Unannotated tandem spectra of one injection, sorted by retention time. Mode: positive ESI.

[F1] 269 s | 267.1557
98.9829 72
99.0815 93
129.0505 85
131.0908 88
133.0986 87
139.1149 85
163.1107 123
167.1206 85
179.1391 105
218.1129 70
230.1564 68
251.1987 77
265.1407 178
267.1555 999

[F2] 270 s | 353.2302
105.0702 45
193.1162 42
224.1524 39
227.0577 37
235.0896 38
279.0909 42
279.1676 40
291.2120 46
335.1694 66
351.0821 38
351.1223 36
351.1725 213
351.2103 426
353.2290 999

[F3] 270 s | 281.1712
95.0762 164
115.0766 149
182.0900 117
183.1042 109
211.0672 206
215.1811 119
225.0938 164
262.1329 143
262.1664 117
263.1679 109
264.2093 109
265.1580 115
265.2531 117
281.1710 999

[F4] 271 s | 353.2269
181.0861 69
183.1409 38
205.0762 39
216.1411 36
253.1212 53
269.0283 51
295.1341 197
297.1843 44
333.1768 36
335.1579 76
335.1994 47
351.2047 474
351.2615 74
353.2264 999

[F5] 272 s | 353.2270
111.0403 148
133.0089 125
155.1069 164
163.1473 173
171.1228 199
193.1600 201
265.1333 150
295.1314 333
298.1716 136
333.2308 130
334.1741 187
351.1358 206
351.1735 740
351.2087 999

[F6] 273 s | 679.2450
337.1020 802
338.0881 102
338.1061 88
349.2037 40
365.1317 999
366.0706 44
366.1410 301
367.1439 51
367.2178 58
677.3955 40

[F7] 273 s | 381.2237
160.0873 55
161.1321 61
183.1373 86
195.1040 55
255.0947 54
279.1519 68
280.2247 67
289.1770 54
329.1608 60
335.2189 108
336.2209 68
363.2420 96
379.2142 96
381.2222 999

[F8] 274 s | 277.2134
93.0727 944
105.0638 807
161.0997 931
172.1141 862
173.1316 999
179.0962 780
186.1373 643
193.1154 616
207.1222 794
223.1601 656
243.0878 670
261.1387 739
265.9949 656
273.1526 698

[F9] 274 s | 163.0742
105.0295 471
120.0837 160
163.0725 999

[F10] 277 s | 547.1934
233.0753 190
261.1109 44
335.2091 49
337.0358 73
337.1033 999
338.0934 117
339.0854 41
339.1112 60
545.2668 47
545.3222 94
545.3444 105

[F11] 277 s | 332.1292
105.0374 235
121.0154 90
127.1133 94
149.0592 999
150.0660 122
165.0551 705
166.0568 151
167.0639 115
232.1664 94
277.2195 135
284.9752 91
295.2269 204
313.2418 153
315.1145 125

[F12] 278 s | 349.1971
127.0784 241
134.1040 246
153.0828 319
173.1014 298
175.1414 272
195.1411 377
198.9934 319
269.0900 314
295.2303 235
308.0500 241
329.1948 251
331.1763 246
344.0759 282
347.1816 999

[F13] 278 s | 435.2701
125.1019 64
165.1278 64
225.1848 66
281.2183 72
303.1089 84
341.1551 111
391.2519 64
415.2232 66
415.2621 61
433.1656 103
433.2163 143
433.2514 155
433.2944 149
435.2673 999

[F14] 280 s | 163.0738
104.9277 176
105.0342 802
117.0592 176
163.0728 999

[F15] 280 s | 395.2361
105.0717 346
121.1041 629
173.1159 369
177.0579 560
203.0340 439
209.1180 912
235.0928 560
248.1183 346
361.2318 427
377.2251 577
377.2633 635
379.2513 762
393.2185 999
393.2681 670

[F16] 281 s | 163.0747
105.0305 124
107.0747 116
163.0782 999

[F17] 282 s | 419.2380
98.1079 104
147.1200 93
159.0699 104
167.0710 121
179.1043 84
183.0328 86
201.0423 96
228.1225 118
262.1778 82
321.1610 93
417.1758 122
417.2123 125
417.2773 125
419.2354 999

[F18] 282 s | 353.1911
121.0682 26
125.0611 30
135.1205 26
195.0941 36
217.1261 31
222.0551 36
279.1291 26
317.1865 33
319.1880 24
337.2014 37
337.2243 24
351.0623 30
351.2050 152
353.1922 999

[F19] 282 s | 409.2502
127.1150 35
133.1099 42
167.0378 39
169.1570 37
197.1020 32
245.0719 60
263.0894 49
283.1380 33
335.1601 40
339.2189 45
371.1729 35
387.0673 35
407.2353 161
409.2548 999

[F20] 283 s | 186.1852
85.0161 82
123.0643 56
169.0668 59
186.1843 999

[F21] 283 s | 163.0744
81.0723 117
105.0353 459
163.0720 999

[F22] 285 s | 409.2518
127.0388 91
153.0857 83
195.0961 82
225.1403 83
233.1871 87
261.1646 86
335.2008 89
354.2237 89
373.1850 87
391.2228 83
392.2515 94
407.1572 175
407.2553 243
409.2511 999

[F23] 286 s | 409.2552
173.0486 21
209.1243 25
227.1230 18
239.0327 21
253.2025 19
269.1330 44
279.1064 19
298.2386 18
309.1873 18
391.1840 18
392.2454 20
394.2331 19
407.2325 137
409.2541 999

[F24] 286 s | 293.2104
97.1031 239
107.0479 273
123.0795 247
137.0866 311
151.1204 475
153.0668 228
171.0842 220
221.1200 254
247.0654 247
275.2041 391
277.1910 342
277.2132 304
291.1886 399
293.2066 999

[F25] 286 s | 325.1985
93.0682 649
123.1209 247
167.1166 310
177.0912 350
191.1094 569
191.1410 314
194.0987 310
210.0605 334
289.1840 999
291.1942 458
307.1707 689
309.1904 255
323.1801 454
325.2024 911

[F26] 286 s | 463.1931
127.0724 55
142.0959 59
161.0771 56
171.1041 69
191.0724 66
236.1377 70
265.1423 67
288.2012 58
347.1084 120
348.0821 55
415.1413 57
461.1713 71
461.2587 171
463.1942 999

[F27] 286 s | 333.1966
105.0343 191
125.0937 116
129.0493 135
149.0612 999
149.1415 109
155.0615 135
166.1727 113
192.0315 108
209.1348 116
249.2371 119
252.2357 118
279.2066 109
295.2232 204
331.1811 194

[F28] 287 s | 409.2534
99.0794 17
148.0728 19
157.1012 20
172.0785 22
201.1488 17
249.2198 18
253.0950 19
269.1429 17
293.2124 31
333.1764 33
339.2051 23
394.2688 20
407.2411 104
409.2531 999

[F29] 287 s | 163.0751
105.0309 315
163.0746 999

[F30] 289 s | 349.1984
105.0347 555
131.0768 381
149.0454 460
175.0813 412
217.0305 420
218.1104 563
229.1984 619
233.0805 690
245.1601 468
248.1821 468
249.1455 444
266.2224 388
277.1234 373
347.1789 999

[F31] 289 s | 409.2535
161.0653 84
168.0428 76
173.0821 97
177.1294 77
211.1369 73
227.0849 73
252.1091 75
351.1660 76
371.2198 84
373.2200 72
393.2487 95
407.1817 79
407.2382 211
409.2556 999

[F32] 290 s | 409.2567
151.1150 23
173.1017 24
201.1694 27
227.0524 23
272.0916 22
277.2194 29
316.1984 23
371.1594 28
391.2461 29
392.2641 25
393.1944 28
407.2056 62
407.2442 94
409.2532 999

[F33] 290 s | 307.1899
138.1014 206
151.0816 229
161.1357 219
177.0931 645
183.1088 190
189.1137 183
191.1123 206
195.0926 206
233.1562 259
263.2013 190
289.1772 999
291.1976 616
305.1610 232
305.2030 183

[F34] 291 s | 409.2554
107.0512 29
127.0706 34
147.1270 31
173.0833 32
219.0638 31
247.0672 32
249.0399 29
269.1230 31
275.2175 37
293.1302 34
366.1254 33
407.2081 69
407.2443 88
409.2539 999

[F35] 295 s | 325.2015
106.0730 765
145.1064 549
151.1043 801
173.1262 540
199.0900 630
217.1544 576
265.1751 639
281.2120 612
283.2787 783
291.1995 999
294.9430 549
305.1156 558
323.1736 630
323.2103 819

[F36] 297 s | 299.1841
95.0846 474
107.0531 628
127.0913 359
135.1204 265
139.0554 272
189.1112 999
213.0530 265
233.2248 308
257.2515 300
279.2317 296
281.1791 351
281.2063 462
297.1415 276
297.1952 422

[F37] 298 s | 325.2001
95.0849 129
115.0509 124
189.1190 163
195.1018 133
219.1885 140
235.2365 163
285.2707 126
289.1833 264
291.1915 127
307.1779 290
307.2253 172
309.2026 185
323.1534 150
325.1995 999

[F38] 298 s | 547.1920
218.0724 52
221.1191 45
228.1573 42
233.0089 44
233.0496 60
233.0773 279
335.0855 55
335.2105 79
337.1024 999
338.1099 242
527.2780 48
529.2850 72
545.2720 88
545.3261 77

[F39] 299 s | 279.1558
113.0963 322
127.0840 327
129.0453 609
133.1048 333
177.1290 316
178.0934 310
178.1213 419
217.0820 494
224.1483 367
235.1759 419
259.1923 390
261.2172 586
277.1092 373
277.1998 999

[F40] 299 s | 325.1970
157.1208 423
163.0940 476
171.1012 411
173.1192 958
179.0998 435
183.1172 500
193.1150 511
215.0290 406
227.2016 453
229.0930 353
237.1375 364
289.1611 999
289.1912 670
307.1900 782

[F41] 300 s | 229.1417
95.0822 105
103.0368 108
111.0662 91
117.0726 71
141.0543 95
153.1274 97
173.1190 64
174.1306 181
211.1088 64
211.1265 81
211.1614 100
229.1413 999

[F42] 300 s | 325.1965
103.0799 270
109.0778 205
165.0897 208
173.1218 680
175.1064 503
223.1268 205
235.2059 302
257.1417 236
260.2127 229
285.2738 232
289.1884 333
309.1978 309
323.1866 489
325.1968 999

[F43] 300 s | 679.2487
335.2104 74
337.1031 463
338.1097 127
363.1799 65
365.1336 999
366.1350 224
367.1416 50

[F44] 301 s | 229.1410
107.0912 246
109.0992 184
149.0607 154
159.0827 192
161.1133 108
164.1132 207
176.1530 135
211.1372 173
219.0935 104
229.1375 999

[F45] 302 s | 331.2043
91.0540 141
99.0805 170
105.0279 188
109.1054 135
149.0568 999
150.0611 200
173.0785 145
189.0903 135
311.2136 168
313.1961 182
313.2368 159
315.2045 141
315.2234 165
327.0798 170

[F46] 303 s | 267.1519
123.1072 136
133.1001 174
183.1020 157
197.0813 136
207.1036 230
215.0066 151
215.0465 210
249.1148 154
249.1890 160
251.1480 213
251.1747 171
251.2029 148
265.1316 195
267.1538 999

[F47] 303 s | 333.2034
99.0789 190
105.0316 188
109.0995 107
149.0595 999
190.1763 141
249.1721 152
293.1993 113
297.2502 139
313.2030 117
315.1280 110
315.2137 438
317.2265 139
331.1728 184
333.2001 778

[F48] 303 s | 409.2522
128.0601 90
219.1350 60
221.1561 66
261.1408 62
269.1355 109
269.1695 62
301.1180 66
305.1506 84
307.0738 65
321.2259 86
337.1863 66
356.2840 78
407.2367 193
409.2566 999

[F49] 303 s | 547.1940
233.0785 179
335.2163 62
337.0056 53
337.1028 999
338.1107 198
514.3173 42
529.2995 44
529.3414 49
544.3345 49
545.2606 46
545.2889 47
545.3464 132

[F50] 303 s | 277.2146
95.0898 119
105.0706 119
113.0952 117
123.1144 152
149.1273 191
175.0506 147
199.1356 145
201.1378 158
221.1462 138
232.1692 188
259.2082 220
261.2016 165
275.1550 147
277.2114 999

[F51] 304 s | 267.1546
99.0836 679
123.0496 500
137.1244 602
163.1031 692
185.0431 551
193.1224 512
205.1913 679
207.1104 551
227.0377 512
247.1658 628
249.1155 576
251.1684 999
251.1958 794
265.1720 538

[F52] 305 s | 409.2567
133.1002 328
163.1119 372
165.0959 250
173.1199 298
179.1009 298
203.1133 285
224.1397 258
231.0969 280
246.1235 434
375.3076 298
391.3096 285
393.0146 254
407.1881 280
407.2292 999

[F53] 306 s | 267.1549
125.0942 73
137.1014 36
163.0311 39
196.1891 40
209.0699 78
223.1671 54
224.0997 38
227.0869 61
249.0749 64
250.0630 46
251.1996 131
265.2564 46
267.1563 999

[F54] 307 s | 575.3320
227.1285 916
233.0809 274
245.1381 895
261.1065 694
335.2219 298
337.1051 885
338.1059 303
365.1369 999
366.1401 335
369.2226 621
387.2392 676
415.2260 545
539.3138 334
557.3365 624

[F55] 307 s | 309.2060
109.0171 131
135.1176 172
163.0410 137
187.0746 116
207.1466 131
223.1343 122
237.0025 129
247.1693 118
262.0807 187
263.2040 122
291.1922 999
292.1144 129
292.1902 322
307.1749 212

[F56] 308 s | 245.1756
111.0858 193
129.0776 127
139.0792 103
149.0986 209
157.0647 180
174.9266 204
175.0454 140
175.0845 217
175.1006 307
197.0160 106
217.0715 135
226.1618 193
228.2091 135
245.1759 999

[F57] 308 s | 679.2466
335.2137 63
337.1031 454
338.1066 93
365.1341 999
365.2043 42
366.1360 228
677.3728 42
677.4164 43

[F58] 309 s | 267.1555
92.0507 49
125.0969 121
151.1009 63
153.1157 63
171.1042 73
193.1152 50
202.0158 54
211.1467 71
223.2033 60
237.1428 73
249.1415 173
249.1744 68
251.2062 57
267.1570 999

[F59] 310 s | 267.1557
99.0391 698
107.0849 614
129.0454 999
158.9888 794
165.1275 782
189.0979 445
222.1892 554
249.1450 614
249.1726 686
249.1911 626
249.2067 662
251.1700 686
251.2050 866
265.1653 565

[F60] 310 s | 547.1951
206.0883 41
233.0795 198
243.1167 46
245.1345 43
335.2144 83
336.2317 52
337.0379 65
337.1062 999
337.2307 46
338.1055 195
339.1147 43
529.3068 46
545.3369 191

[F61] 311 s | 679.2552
335.2144 42
337.1049 523
337.2295 54
338.1076 76
363.1745 47
365.1351 999
366.0975 46
366.1351 249
677.3452 45
677.4395 52

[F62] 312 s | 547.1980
233.0585 164
233.0762 256
234.0887 69
335.1649 71
335.2266 203
336.2193 100
337.1038 999
337.2263 185
338.0800 69
338.1123 229
530.3212 72
531.3445 67
545.2957 159
545.3544 204

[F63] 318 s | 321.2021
97.0674 770
123.1220 378
149.1045 599
171.1775 348
177.0941 355
212.1492 599
223.1204 348
239.1243 422
241.1551 518
249.2083 407
259.1310 481
303.2982 488
319.1951 673
319.3045 999

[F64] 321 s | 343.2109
105.0362 181
121.1004 46
163.0748 999
164.0809 172
189.1102 225
215.1287 67
227.1296 103
251.1671 49
295.1856 42
325.1878 160
343.2105 191

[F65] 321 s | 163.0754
94.0751 105
104.9387 101
105.0368 317
136.0849 125
163.0716 999

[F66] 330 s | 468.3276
180.1302 127
198.1394 67
255.1611 89
263.1435 64
264.1695 67
279.1981 142
280.2279 124
288.2200 91
295.2311 69
323.1548 74
415.2815 71
449.3113 104
451.2810 126
468.3326 999

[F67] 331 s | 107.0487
106.0336 25
107.0506 999
107.0841 66

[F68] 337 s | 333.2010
105.0379 61
149.0244 92
149.0592 999
150.0612 217
165.0488 45
248.7210 41
293.2063 42
297.2465 66
333.2010 876

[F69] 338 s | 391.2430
95.0833 25
145.1030 26
148.9989 22
149.0566 41
165.0181 23
167.0381 20
277.1797 24
285.2046 24
292.1928 28
328.1790 25
372.2101 33
373.2715 40
375.1518 23
391.2407 999

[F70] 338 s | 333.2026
105.0334 70
149.0580 999
150.0631 58
166.0516 42
279.2253 112
315.1136 90
331.1479 46
333.2007 749

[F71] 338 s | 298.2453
91.0535 337
111.0795 261
121.0627 247
127.1154 204
133.0792 247
141.1229 214
154.1138 267
176.1451 214
183.1440 207
189.1057 267
243.2084 431
279.1888 752
279.2290 999
280.2338 381

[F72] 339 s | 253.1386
81.0669 169
81.0899 110
125.0910 82
151.1512 101
171.1343 175
185.1602 122
194.0799 97
213.1715 91
219.1332 137
219.1599 85
234.1890 82
237.2148 146
249.0536 103
253.1416 999

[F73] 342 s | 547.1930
233.0748 212
337.1022 999
338.1084 177
545.2736 69
545.3127 148
545.3520 200

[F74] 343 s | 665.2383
337.1024 535
338.1093 104
351.0424 57
351.1184 999
352.1198 243
663.4293 41

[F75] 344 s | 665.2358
337.1022 808
338.1072 140
339.0990 48
351.1164 999
352.1216 262
663.3648 43
663.4313 77

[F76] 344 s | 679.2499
337.0458 42
337.1021 477
338.1046 92
351.1163 237
352.1208 58
365.0255 40
365.1339 999
366.1394 251
677.3079 41
677.3535 46
677.4221 65

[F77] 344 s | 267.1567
99.0304 100
127.1050 111
147.1081 84
151.1145 93
159.1125 109
169.0795 122
175.0746 84
200.0131 84
205.1878 173
215.1946 122
216.0212 89
244.8629 88
251.2036 154
267.1567 999

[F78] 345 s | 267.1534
93.0519 96
99.0776 109
107.0630 138
123.0741 128
134.0937 77
181.1184 209
215.1826 73
223.1925 77
234.1503 71
239.0748 98
249.1606 121
251.2073 265
265.2650 61
267.1527 999

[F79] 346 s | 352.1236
95.0454 593
111.0843 457
151.1093 521
159.1196 564
205.1056 442
231.2104 450
262.2191 500
263.1028 442
277.2104 999
309.1446 642
327.1715 457
350.1389 528
350.1984 557
352.1193 921

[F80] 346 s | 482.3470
147.0873 222
149.1383 288
153.1267 220
211.1026 239
233.1510 277
235.1488 239
311.2195 318
338.2347 242
429.2801 247
463.2702 217
464.3158 214
465.3308 642
479.2952 307
482.3500 999

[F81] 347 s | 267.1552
95.0826 581
98.9881 427
121.0922 427
127.1174 487
197.1514 495
197.9882 436
205.1949 632
223.1168 470
223.2030 606
225.1484 444
233.1868 675
249.1489 436
249.2142 999
250.1618 452

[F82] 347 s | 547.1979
191.1045 55
201.1517 73
233.0837 238
247.1244 65
273.0284 51
279.1839 54
281.2442 55
336.9498 65
337.1037 999
338.0832 72
338.1097 134
544.3096 56
545.2792 79
545.3456 162

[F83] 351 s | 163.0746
105.0312 999
145.0677 330

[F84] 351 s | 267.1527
109.1076 70
121.0982 142
141.0922 102
161.1281 156
167.1027 88
183.1373 102
205.1926 133
214.1734 107
231.2116 121
248.2157 91
249.1108 142
249.2229 179
265.1202 109
267.1542 999

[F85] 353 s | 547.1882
227.1799 51
233.0756 284
233.1505 51
234.0821 56
261.1078 78
268.0900 67
337.0998 999
338.0995 66
390.7049 51
493.3465 71
544.3270 80
545.2471 56
545.3055 181
545.3439 189

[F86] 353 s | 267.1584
97.0338 170
105.0744 196
133.0615 146
161.9800 101
179.1393 45
205.1963 143
223.2160 131
231.2025 83
238.1936 122
239.1975 164
249.2016 170
249.2294 68
251.1278 152
267.1591 999

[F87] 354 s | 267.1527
143.1096 135
173.1321 144
174.0855 101
179.0401 129
193.1582 120
220.1723 126
238.1813 153
244.0576 140
249.1374 50
249.1922 68
250.0925 99
267.1547 999

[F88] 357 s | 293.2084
149.1329 284
165.1257 284
177.1659 455
189.1024 723
193.1170 226
215.0238 288
233.8598 251
247.1487 280
249.2072 259
275.2019 999
276.2050 242
277.2194 664
291.1414 318
291.1855 731

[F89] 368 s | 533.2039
105.0334 524
160.9902 267
163.0734 999
179.0019 183
319.0495 125
362.0576 154
362.1300 989
363.1351 164
381.0826 170
399.1128 596
503.1435 733
504.1488 207
521.1566 249
522.1490 224

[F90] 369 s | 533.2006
105.0354 409
163.0745 688
193.1291 368
291.2066 412
295.0870 340
382.1370 324
399.1216 356
400.1165 538
503.0131 396
503.1354 805
504.1267 679
521.1176 526
521.1522 477
531.3451 999

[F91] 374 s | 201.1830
83.0829 45
89.0463 28
89.0619 75
103.0748 72
107.0808 32
109.0492 27
117.0902 54
127.1170 28
139.1162 38
145.1212 36
146.1203 29
181.1618 44
183.1767 35
201.1809 999

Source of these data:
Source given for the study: environmental samples
Instrument: maXis
Study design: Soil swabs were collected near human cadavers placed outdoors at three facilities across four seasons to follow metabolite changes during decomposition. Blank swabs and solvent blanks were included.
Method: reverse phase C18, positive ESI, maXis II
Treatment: cadaver decomposition
Material: soil swab near human cadaver
Setting: semi-arid steppe facility
Study: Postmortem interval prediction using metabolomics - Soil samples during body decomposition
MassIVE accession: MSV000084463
